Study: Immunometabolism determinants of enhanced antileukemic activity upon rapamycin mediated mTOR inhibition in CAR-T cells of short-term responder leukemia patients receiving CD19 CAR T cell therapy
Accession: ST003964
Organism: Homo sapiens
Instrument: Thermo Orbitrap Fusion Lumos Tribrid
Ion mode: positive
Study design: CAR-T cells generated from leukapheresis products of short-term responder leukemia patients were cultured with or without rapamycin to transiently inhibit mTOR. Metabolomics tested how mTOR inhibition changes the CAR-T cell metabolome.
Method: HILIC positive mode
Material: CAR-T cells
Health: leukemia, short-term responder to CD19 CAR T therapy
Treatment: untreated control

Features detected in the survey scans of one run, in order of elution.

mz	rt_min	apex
261.1091	10.97	7.1e5
88.0756	10.97	3.0e5
225.0904	10.97	2.7e5
99.0909	10.98	6.1e5
238.5981	10.98	4.2e5
473.1710	10.99	1.2e6
711.2686	10.99	7.0e5
319.1411	11.00	3.3e5
781.2490	11.01	4.7e5
299.0438	11.01	3.6e5
83.0604	11.02	1.3e6
81.0447	11.02	6.2e5
257.0546	11.02	5.3e5
803.2295	11.02	1.7e5
118.0862	11.03	3.1e5
274.0833	11.04	1.1e6
447.0760	11.04	9.6e5
529.0790	11.04	3.3e5
625.1530	11.04	2.0e5
265.1773	11.04	1.7e5
343.0252	11.04	1.2e5
323.0625	11.05	1.9e5
423.0317	11.05	1.3e5
170.1004	11.05	1.3e5
296.0653	11.06	4.3e5
341.0284	11.06	3.1e5
387.0547	11.06	1.3e5
120.9821	11.06	1.1e5
140.1046	11.07	2.1e5
378.0681	11.07	1.4e5
180.0325	11.07	1.2e5
433.0045	11.08	9.1e5
270.0019	11.08	6.9e5
197.0591	11.08	4.1e5
284.9725	11.08	3.4e5
515.0073	11.08	2.6e5
254.9830	11.08	2.1e5
122.0964	11.08	2.0e5
241.0230	11.08	2.0e5
219.0411	11.08	1.7e5
167.0229	11.08	1.4e5
368.0473	11.08	1.3e5
301.0344	11.08	1.3e5
219.0313	11.09	2.6e5
202.9693	11.09	2.5e5
426.9877	11.09	2.2e5
189.0048	11.09	1.2e5
344.9845	11.10	6.3e5
226.9880	11.11	2.6e5
292.9600	11.11	2.0e5
333.9728	11.11	1.1e5
262.9816	11.13	9.1e5
106.0862	11.13	4.2e5
173.0785	11.13	2.7e5
271.9730	11.13	1.3e5
208.0751	11.14	6.8e5
230.0572	11.14	3.0e5
125.1073	11.15	5.8e5
124.0869	11.15	4.2e5
252.0390	11.15	2.1e5
242.1152	11.16	1.3e6
264.0972	11.16	5.2e5
81.0447	11.16	5.1e5
164.0069	11.17	1.3e5
102.1277	11.18	6.7e5
128.9535	11.18	5.9e5
162.0087	11.18	2.6e5
324.9214	11.18	1.3e5
267.9680	11.18	1.1e5
247.0040	11.21	1.6e5
128.9535	11.22	5.6e5
124.0869	11.22	4.2e5
86.0964	11.22	2.8e5
302.9397	11.22	2.6e5
278.9032	11.22	1.4e5
130.1590	11.23	3.8e5
80.9478	11.23	3.0e5
663.4530	11.23	1.5e5
177.0136	11.23	1.3e5
198.9956	11.24	1.3e5
80.9478	11.26	7.8e5
125.1073	11.26	6.0e5
244.9541	11.26	5.3e5
106.0862	11.26	4.1e5
82.9449	11.26	2.6e5
246.9511	11.26	1.7e5
220.9097	11.26	1.2e5
398.9869	11.26	1.2e5
222.0909	11.28	3.4e5
244.0727	11.28	1.4e5
128.9535	11.29	4.7e5
184.0945	11.29	3.7e5
121.9662	11.29	1.4e5
106.0862	11.30	4.1e5
134.0188	11.30	2.3e5
145.9856	11.30	1.5e5
90.0549	11.30	1.3e5
136.0482	11.33	6.9e5
176.0407	11.34	1.2e6
258.0438	11.34	2.7e5
